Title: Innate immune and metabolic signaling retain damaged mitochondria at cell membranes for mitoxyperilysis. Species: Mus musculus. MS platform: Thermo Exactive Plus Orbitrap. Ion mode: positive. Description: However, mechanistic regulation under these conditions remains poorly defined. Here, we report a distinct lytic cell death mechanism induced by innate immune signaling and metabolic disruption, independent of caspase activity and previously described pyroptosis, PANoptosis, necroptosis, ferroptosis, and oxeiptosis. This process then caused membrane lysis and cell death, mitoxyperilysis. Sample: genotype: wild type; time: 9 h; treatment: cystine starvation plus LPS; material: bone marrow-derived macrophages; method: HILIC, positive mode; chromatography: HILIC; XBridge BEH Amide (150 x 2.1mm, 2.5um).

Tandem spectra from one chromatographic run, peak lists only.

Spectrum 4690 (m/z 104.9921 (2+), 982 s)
103.441,100 68.369,100 124.305,97 64.478,96 59.838,93 68.966,92

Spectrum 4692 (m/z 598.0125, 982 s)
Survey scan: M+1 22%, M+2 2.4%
104.992,100 186.995,77 187.999,31 105.996,16 268.998,7 270.001,5

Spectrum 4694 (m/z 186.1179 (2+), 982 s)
186.118,100 118.051,1 143.827,1 201.918,1 90.062,1 111.635,1 159.646,1 106.984,1 61.835,1 51.199,1 86.467,1 75.742,1 53.691,1 51.511,1

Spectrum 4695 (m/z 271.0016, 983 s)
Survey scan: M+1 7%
104.992,100 106.996,46 105.996,11

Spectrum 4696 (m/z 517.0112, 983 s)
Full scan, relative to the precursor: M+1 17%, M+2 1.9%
104.992,100 186.995,53 188.999,21 106.996,16 187.999,10 105.996,9 268.998,2 271.002,2

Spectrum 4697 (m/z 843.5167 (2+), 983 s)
268.998,100 186.995,69 270.001,6 187.998,3 433.003,2 351.000,2

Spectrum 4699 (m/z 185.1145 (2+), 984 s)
185.115,100 149.082,1 128.916,1 111.124,1 144.245,1 92.122,1 66.402,1 77.143,1 85.844,1 108.308,1 78.420,1 56.348,1 116.656,1 75.422,1 60.329,1 54.614,1 57.563,1 58.711,1 50.488,1 59.905,1 51.206,1

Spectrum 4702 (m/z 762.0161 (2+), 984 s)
186.995,100 104.992,68 268.998,38 187.999,26 270.001,16 105.996,7

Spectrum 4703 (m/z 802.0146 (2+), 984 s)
268.998,100 186.995,69 433.004,6 351.001,3 270.001,3 187.999,1

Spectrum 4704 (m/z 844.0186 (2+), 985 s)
268.998,100 186.995,74 270.001,36 187.998,16 433.004,2 351.001,2 271.002,2

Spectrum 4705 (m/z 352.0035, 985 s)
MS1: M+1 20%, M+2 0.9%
104.992,100 105.996,36 186.995,8 187.999,7

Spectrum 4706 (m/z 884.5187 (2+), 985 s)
268.998,100 186.995,58 433.004,9 270.001,8 351.001,4 187.998,3 283.069,3 434.007,1 515.007,1

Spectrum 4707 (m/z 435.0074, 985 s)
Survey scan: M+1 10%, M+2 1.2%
104.992,100 106.996,21 186.995,14 105.996,9 188.999,9 187.999,3

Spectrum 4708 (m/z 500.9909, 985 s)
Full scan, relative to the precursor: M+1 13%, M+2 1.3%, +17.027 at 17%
104.992,100 186.995,58 172.980,10 90.977,6 268.998,2 254.982,1

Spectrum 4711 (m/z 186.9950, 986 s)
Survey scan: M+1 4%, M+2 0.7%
104.992,100

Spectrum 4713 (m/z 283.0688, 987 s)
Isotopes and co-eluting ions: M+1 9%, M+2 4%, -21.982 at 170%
283.069,100 152.959,1 239.043,1

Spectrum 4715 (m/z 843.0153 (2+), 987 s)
186.995,100 268.998,62 104.992,44 283.069,5

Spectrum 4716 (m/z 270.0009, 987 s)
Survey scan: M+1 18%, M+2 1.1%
104.992,100 105.996,50

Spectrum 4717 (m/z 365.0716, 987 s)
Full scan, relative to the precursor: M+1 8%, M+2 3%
283.069,100

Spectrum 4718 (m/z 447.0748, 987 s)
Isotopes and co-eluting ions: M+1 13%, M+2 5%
283.069,100

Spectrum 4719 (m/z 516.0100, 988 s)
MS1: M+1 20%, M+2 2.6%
104.992,100 186.995,54 187.999,26 105.996,20 284.073,2 268.998,2 270.001,2 283.069,1

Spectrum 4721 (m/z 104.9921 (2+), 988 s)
77.461,100 85.364,98 93.164,93 59.897,84 119.282,82 52.358,77 77.341,76 71.416,76 62.694,69 62.432,68 72.880,68 55.605,66 55.044,66 55.621,64

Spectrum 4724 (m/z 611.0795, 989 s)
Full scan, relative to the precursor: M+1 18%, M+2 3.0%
283.069,100 323.062,1

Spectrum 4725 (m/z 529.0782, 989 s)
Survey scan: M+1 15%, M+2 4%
283.069,100

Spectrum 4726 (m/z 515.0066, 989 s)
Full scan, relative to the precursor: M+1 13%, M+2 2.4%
104.992,100 186.995,66 283.069,12 268.998,3

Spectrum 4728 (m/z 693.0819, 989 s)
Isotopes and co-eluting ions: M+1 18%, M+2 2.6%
283.069,100 387.054,2 323.061,2 365.072,2

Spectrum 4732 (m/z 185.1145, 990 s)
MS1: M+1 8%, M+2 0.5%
185.115,100 64.895,2 120.153,2 135.873,1 159.023,1 81.095,1 76.093,1 103.011,1 64.085,1 51.922,1 80.025,1 63.012,1 78.010,1

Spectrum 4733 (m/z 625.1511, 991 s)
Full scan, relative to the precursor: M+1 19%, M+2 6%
283.069,100 543.150,1

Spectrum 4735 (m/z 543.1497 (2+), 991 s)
283.069,100 543.150,2

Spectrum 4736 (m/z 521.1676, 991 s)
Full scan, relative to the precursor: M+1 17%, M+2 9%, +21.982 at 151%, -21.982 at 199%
283.069,100 261.087,7

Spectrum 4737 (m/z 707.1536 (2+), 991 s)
283.069,100 543.150,3 565.131,1

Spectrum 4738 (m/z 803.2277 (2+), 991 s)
283.069,100 543.150,4

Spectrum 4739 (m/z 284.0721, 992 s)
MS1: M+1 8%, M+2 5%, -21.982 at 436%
284.072,100 152.959,1 240.047,1

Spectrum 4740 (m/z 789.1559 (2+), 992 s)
283.069,100 543.150,26 565.131,7 365.072,1

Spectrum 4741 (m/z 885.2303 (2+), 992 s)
283.069,100 543.150,35 565.131,6 803.228,1

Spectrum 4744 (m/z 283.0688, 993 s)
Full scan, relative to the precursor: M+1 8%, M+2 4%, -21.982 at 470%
283.069,100 152.959,1 239.043,1

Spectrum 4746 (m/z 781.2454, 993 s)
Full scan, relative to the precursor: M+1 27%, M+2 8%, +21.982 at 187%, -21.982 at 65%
283.069,100 543.150,3 261.087,2

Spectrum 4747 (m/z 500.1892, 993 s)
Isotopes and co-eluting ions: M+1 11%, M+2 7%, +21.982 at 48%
261.087,100 262.091,86

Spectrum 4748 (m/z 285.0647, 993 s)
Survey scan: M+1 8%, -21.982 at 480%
285.064,100 154.955,1 241.039,1

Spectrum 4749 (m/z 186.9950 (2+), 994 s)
104.992,100
